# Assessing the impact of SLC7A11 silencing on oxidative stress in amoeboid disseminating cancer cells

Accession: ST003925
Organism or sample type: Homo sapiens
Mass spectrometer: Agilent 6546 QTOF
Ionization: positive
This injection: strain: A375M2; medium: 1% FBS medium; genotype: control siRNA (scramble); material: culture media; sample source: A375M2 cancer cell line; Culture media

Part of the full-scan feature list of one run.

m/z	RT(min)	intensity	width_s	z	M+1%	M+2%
245.093	10.73	7.4e3	9	-	-	-
211.402	10.73	7.1e3	5	-	-	-
211.419	10.73	6.9e3	5	-	-	-
325.578	10.73	6.7e3	5	-	-	-
202.074	10.73	6.5e3	7	-	-	-
231.078	10.73	6.3e3	7	-	-	-
377.042	10.74	4.1e4	9	1	21	-
198.951	10.74	3.2e4	11	-	-	-
113.004	10.74	2.3e4	12	-	-	-
231.049	10.74	2.1e4	14	1	17	-
296.158	10.74	2.1e4	5	-	-	-
1052.549	10.74	1.7e4	5	2	107	-
128.069	10.74	1.6e4	14	-	-	-
230.056	10.74	1.6e4	6	-	-	-
764.118	10.74	1.4e4	9	1	47	25
842.435	10.74	1.1e4	9	-	-	-
325.120	10.74	1.0e4	12	-	-	-
726.172	10.74	9.6e3	5	-	-	-
374.167	10.74	9.4e3	6	-	-	-
1052.287	10.74	9.2e3	8	-	-	-
833.463	10.74	9.2e3	5	-	-	-
181.063	10.74	9.0e3	9	-	-	-
748.146	10.74	8.7e3	8	-	-	-
842.234	10.74	8.6e3	10	-	-	-
842.839	10.74	7.1e3	7	-	-	-
299.066	10.74	7.0e3	12	-	-	-
731.094	10.74	6.7e3	5	-	-	-
136.074	10.74	6.6e3	8	-	-	-
244.085	10.74	6.3e3	8	-	-	-
374.033	10.76	1.4e4	8	2	65	-
383.167	10.76	1.4e4	6	-	-	-
842.634	10.76	1.3e4	8	-	-	-
255.078	10.76	7.2e3	8	-	-	-
1058.036	10.76	6.7e3	8	2	102	-
843.036	10.76	6.3e3	8	-	-	-
423.034	10.76	6.3e3	8	-	-	-
197.007	10.78	4.1e4	9	2	23	-
393.007	10.78	2.7e4	8	1	32	-
568.968	10.78	1.4e4	9	-	-	-
119.918	10.78	8.6e3	8	-	-	-
224.033	10.78	6.5e3	11	-	-	-
227.083	10.78	6.3e3	8	-	-	-
396.149	10.79	3.6e4	7	1	25	-
348.235	10.79	2.7e4	6	1	23	-
399.023	10.79	2.0e4	10	-	-	-
867.445	10.79	1.6e4	5	-	-	-
867.644	10.79	1.5e4	4	-	-	-
1083.804	10.79	1.4e4	5	2	109	-
1084.555	10.79	9.3e3	4	-	-	-
265.102	10.79	8.9e3	10	-	-	-
434.033	10.79	7.8e3	8	-	-	-
149.986	10.79	7.7e3	9	-	-	-
307.112	10.79	6.7e3	4	-	-	-
1089.803	10.79	6.6e3	4	-	-	-
323.144	10.79	6.4e3	5	-	-	-
366.045	10.79	6.3e3	8	-	-	-
341.117	10.81	4.8e4	12	1	18	-
260.183	10.81	4.2e4	4	-	-	-
410.069	10.81	4.0e4	7	1	23	13
765.211	10.81	3.0e4	3	1	37	-
509.147	10.81	2.3e4	4	-	-	-
1084.054	10.81	1.7e4	5	-	-	-
293.144	10.81	1.4e4	4	-	-	-
789.239	10.81	1.3e4	6	-	-	-
100.020	10.81	1.2e4	12	-	-	-
867.247	10.81	1.1e4	4	-	-	-
206.050	10.81	1.1e4	11	-	-	-
767.260	10.81	1.0e4	4	-	-	-
867.843	10.81	8.9e3	4	-	-	-
787.190	10.81	7.7e3	3	-	-	-
537.146	10.83	3.4e4	5	1	28	-
708.213	10.83	3.1e4	6	1	35	-
497.154	10.83	1.0e4	5	-	-	-
456.175	10.89	1.3e4	6	-	-	-
301.110	10.91	3.0e4	6	-	-	-
169.131	10.91	1.7e4	7	-	-	-
125.069	10.91	1.5e4	7	-	-	-
701.486	10.91	1.4e4	5	-	-	-
296.157	10.91	1.2e4	5	-	-	-
229.152	10.91	1.2e4	7	-	-	-
183.110	10.91	9.5e3	6	-	-	-
471.055	10.91	7.4e3	5	-	-	-
295.093	10.91	6.7e3	5	-	-	-
115.085	10.93	4.8e4	7	-	-	-
112.111	10.93	2.3e4	7	-	-	-
113.070	10.93	2.1e4	7	-	-	-
183.147	10.93	1.7e4	7	-	-	-
138.090	10.93	7.7e3	5	-	-	-
532.119	10.94	1.2e4	14	-	-	-
113.004	10.96	7.5e3	6	-	-	-
410.069	10.96	7.4e3	5	-	-	-
383.166	10.96	7.0e3	4	-	-	-
212.035	10.98	1.1e4	14	-	-	-
554.101	10.99	4.9e4	9	1	22	-
537.145	10.99	2.0e4	6	1	34	-
348.112	10.99	1.2e4	5	-	-	-
497.153	10.99	9.0e3	6	-	-	-
430.239	11.01	6.2e3	4	-	-	-
273.087	11.03	1.7e4	14	-	-	-
304.208	11.03	1.0e4	4	-	-	-
274.094	11.03	9.0e3	13	-	-	-
356.062	11.04	4.0e4	15	-	-	-
377.041	11.04	1.1e4	11	-	-	-
470.095	11.04	6.1e3	10	-	-	-
408.115	11.06	1.5e4	6	-	-	-
197.007	11.06	1.4e4	11	-	-	-
386.133	11.06	1.3e4	7	-	-	-
393.006	11.06	1.2e4	13	-	-	-
181.094	11.06	1.1e4	5	-	-	-
261.018	11.06	1.0e4	14	-	-	-
399.022	11.08	7.0e3	9	-	-	-
336.187	11.09	3.7e4	5	-	-	-
440.143	11.09	1.6e4	8	1	28	-
456.174	11.09	9.7e3	5	-	-	-
257.093	11.09	6.8e3	9	-	-	-
478.156	11.09	6.2e3	4	-	-	-
290.070	11.11	2.0e4	11	-	-	-
841.437	11.11	9.5e3	6	-	-	-
1051.044	11.11	8.7e3	7	2	133	-
1051.790	11.11	7.2e3	6	-	-	-
176.969	11.11	7.1e3	16	-	-	-
390.876	11.11	7.1e3	11	-	-	-
431.141	11.11	7.0e3	9	-	-	-
1051.029	11.11	6.7e3	7	2	172	-
285.127	11.11	6.7e3	5	-	-	-
841.637	11.11	6.4e3	4	-	-	-
214.915	11.13	3.8e4	17	-	-	-
337.079	11.13	3.4e4	5	-	-	-
118.919	11.13	2.2e4	15	-	-	-
889.233	11.13	1.4e4	14	1	49	28
158.958	11.13	1.4e4	16	-	-	-
841.034	11.13	1.2e4	6	-	-	-
1051.289	11.13	1.2e4	7	-	-	-
841.240	11.13	1.0e4	6	-	-	-
196.905	11.14	3.2e4	15	-	-	-
273.163	11.14	1.8e4	10	-	-	-
311.142	11.14	1.2e4	4	-	-	-
555.140	11.14	8.6e3	11	-	-	-
561.183	11.14	7.8e3	23	-	-	-
375.025	11.14	6.9e3	12	-	-	-
549.108	11.16	1.8e4	8	1	37	-
102.924	11.16	7.9e3	18	-	-	-
236.897	11.16	7.8e3	14	-	-	-
116.940	11.16	7.1e3	14	-	-	-
1082.794	11.16	6.2e3	5	-	-	-
318.138	11.19	2.6e4	5	-	-	-
304.208	11.19	1.3e4	5	-	-	-
628.232	11.21	1.0e4	7	-	-	-
120.079	11.21	8.4e3	13	-	-	-
904.657	11.21	7.1e3	7	-	-	-
111.090	11.23	1.9e4	8	-	-	-
145.077	11.23	1.5e4	12	-	-	-
606.251	11.23	1.2e4	5	-	-	-
901.724	11.23	7.3e3	6	-	-	-
104.051	11.24	2.8e4	8	-	-	-
235.105	11.24	2.8e4	8	-	-	-
374.109	11.24	2.2e4	7	-	-	-
162.089	11.24	1.6e4	8	-	-	-
218.045	11.24	1.5e4	7	-	-	-
178.084	11.24	1.4e4	8	-	-	-
239.076	11.24	1.3e4	8	-	-	-
234.109	11.24	1.2e4	8	-	-	-
176.092	11.24	1.2e4	8	-	-	-
699.174	11.24	1.1e4	7	1	47	-
216.060	11.24	1.1e4	8	-	-	-
213.097	11.24	1.0e4	8	-	-	-
352.128	11.24	9.5e3	4	-	-	-
523.030	11.24	9.4e3	7	-	-	-
965.997	11.24	9.2e3	5	-	-	-
257.125	11.24	8.7e3	7	-	-	-
969.347	11.24	8.0e3	7	-	-	-
287.115	11.24	7.4e3	7	-	-	-
269.093	11.24	6.6e3	5	-	-	-
140.068	11.24	6.4e3	6	-	-	-
104.060	11.24	6.2e3	5	-	-	-
116.069	11.26	4.6e4	9	-	-	-
705.216	11.26	4.5e4	6	1	35	22
231.146	11.26	3.5e4	9	-	-	-
257.086	11.26	3.3e4	8	1	19	-
661.227	11.26	3.1e4	7	1	46	19
203.079	11.26	2.8e4	8	-	-	-
112.020	11.26	2.8e4	8	-	-	-
292.096	11.26	2.4e4	7	-	-	-
159.089	11.26	2.3e4	9	-	-	-
202.029	11.26	2.1e4	8	-	-	-
194.079	11.26	2.0e4	8	-	-	-
743.164	11.26	2.0e4	7	1	42	-
567.020	11.26	2.0e4	9	1	21	-
291.113	11.26	1.7e4	8	1	24	-
192.045	11.26	1.6e4	8	-	-	-
176.068	11.26	1.5e4	8	-	-	-
103.053	11.26	1.4e4	8	-	-	-
137.040	11.26	1.4e4	7	-	-	-
229.130	11.26	1.4e4	7	-	-	-
139.085	11.26	1.4e4	7	-	-	-
142.030	11.26	1.3e4	7	-	-	-
230.138	11.26	1.3e4	8	-	-	-
273.051	11.26	1.2e4	8	-	-	-
919.124	11.26	1.2e4	6	1	49	-
143.062	11.26	1.2e4	7	-	-	-
